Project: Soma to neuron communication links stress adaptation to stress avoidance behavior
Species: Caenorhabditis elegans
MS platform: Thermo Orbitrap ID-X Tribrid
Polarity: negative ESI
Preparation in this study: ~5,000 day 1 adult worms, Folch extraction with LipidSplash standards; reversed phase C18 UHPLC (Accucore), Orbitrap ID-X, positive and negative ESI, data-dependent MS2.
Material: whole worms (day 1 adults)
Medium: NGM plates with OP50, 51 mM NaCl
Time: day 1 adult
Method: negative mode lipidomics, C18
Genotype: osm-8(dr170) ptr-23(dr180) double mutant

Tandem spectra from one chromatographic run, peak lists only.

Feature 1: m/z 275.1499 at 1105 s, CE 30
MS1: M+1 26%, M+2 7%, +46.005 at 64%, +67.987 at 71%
54.2847 35
54.3914 32
59.0138 95
67.5420 32
82.5252 36
85.7701 33
275.1521 100

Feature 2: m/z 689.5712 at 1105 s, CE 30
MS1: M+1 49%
136.9161 81
263.9329 84
396.1525 86
500.2686 100

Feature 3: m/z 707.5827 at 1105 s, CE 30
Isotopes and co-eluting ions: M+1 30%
100.9334 34
470.0016 22
618.5806 100
647.6227 38

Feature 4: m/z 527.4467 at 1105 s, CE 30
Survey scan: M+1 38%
61.9884 14
82.0740 7
227.2028 10
405.2919 7
527.4485 100

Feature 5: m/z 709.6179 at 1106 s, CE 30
87.1286 9
89.1395 10
320.3073 9
619.5823 56
650.6095 100

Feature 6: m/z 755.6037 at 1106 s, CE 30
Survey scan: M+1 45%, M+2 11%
100.9344 4
163.0609 21
283.2243 5
283.2641 100
284.2664 5
301.8367 3
328.9081 3
380.3409 3
429.3203 4

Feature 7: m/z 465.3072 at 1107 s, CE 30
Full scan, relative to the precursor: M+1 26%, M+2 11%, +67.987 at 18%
59.0138 100
61.9884 21
155.1314 9
337.8676 12
405.2845 41

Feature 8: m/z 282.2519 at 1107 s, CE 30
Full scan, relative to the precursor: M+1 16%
52.2435 9
59.3740 8
173.4465 8
201.0261 15
235.9046 9
258.6429 8
282.2516 100

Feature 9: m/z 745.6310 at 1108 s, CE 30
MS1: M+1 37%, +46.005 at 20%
106.0558 68
121.0300 100
122.0339 73
281.2471 73
303.2324 88

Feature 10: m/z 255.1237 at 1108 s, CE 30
173.0461 100

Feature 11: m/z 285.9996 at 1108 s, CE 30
51.5815 17
53.1681 17
59.0137 100
79.5105 15
101.5478 18
140.2652 16
141.3844 15
153.4342 16

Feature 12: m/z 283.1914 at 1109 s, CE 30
201.0252 100

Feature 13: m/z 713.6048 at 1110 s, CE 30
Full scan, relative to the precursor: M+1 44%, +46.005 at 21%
106.6947 9
269.6331 7
277.6308 8
357.2469 10
652.6266 10
653.6278 100

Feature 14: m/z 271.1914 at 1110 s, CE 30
59.0138 100
87.0085 52
91.9140 44
105.1305 44
113.0603 61
183.1021 49
271.1932 88

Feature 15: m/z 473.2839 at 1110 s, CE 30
59.0138 29
75.9822 7
304.7832 7
473.2803 100

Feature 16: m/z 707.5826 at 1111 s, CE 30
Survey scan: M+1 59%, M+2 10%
85.3924 91
92.6632 70
122.5569 80
132.5368 74
664.6288 100

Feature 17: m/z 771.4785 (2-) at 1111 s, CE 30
152.4997 3
152.9957 17
295.2654 6
303.2329 100
303.2753 6
304.2362 43
439.2253 11

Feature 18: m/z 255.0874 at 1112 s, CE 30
173.0457 100

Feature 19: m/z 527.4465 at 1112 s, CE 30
59.0139 13
61.9887 13
121.0306 10
315.7193 8
396.8937 9
466.1727 9
527.4488 100

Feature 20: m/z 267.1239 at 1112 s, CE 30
87.0086 100
121.8866 51

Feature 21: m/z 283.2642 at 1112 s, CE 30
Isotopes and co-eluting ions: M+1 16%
201.0252 1
283.2642 100

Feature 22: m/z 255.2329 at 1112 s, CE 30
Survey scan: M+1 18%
87.0087 1
255.2327 100

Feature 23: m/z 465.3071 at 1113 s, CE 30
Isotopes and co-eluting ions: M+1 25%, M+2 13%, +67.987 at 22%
59.0138 100
61.9883 9
116.8805 8
176.8403 8
211.1642 8
405.2843 37

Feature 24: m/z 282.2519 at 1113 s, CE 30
101.0646 7
130.5535 6
179.8834 6
282.2519 100

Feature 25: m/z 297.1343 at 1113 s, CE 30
59.0140 100

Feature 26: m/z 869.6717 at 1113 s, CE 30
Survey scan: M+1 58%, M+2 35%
402.5882 92
599.6113 100

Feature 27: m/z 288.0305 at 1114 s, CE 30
59.0138 100
185.9631 5
203.9728 13
227.9729 15
228.9819 4

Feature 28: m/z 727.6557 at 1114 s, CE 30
253.2179 7
254.2210 4
279.2336 2
281.2504 4
381.3735 4
382.3773 3
424.4170 8
425.4191 9
436.4167 4
437.4195 11
619.6137 3
631.6124 2
649.6334 5
665.6326 7
666.6357 19
667.6388 100
667.7855 3
668.6413 7

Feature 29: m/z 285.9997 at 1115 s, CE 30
59.0138 100
196.0968 19

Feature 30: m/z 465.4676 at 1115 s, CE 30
59.0138 100
61.9883 21
173.0481 8
287.9201 7
405.2880 36
465.4680 68
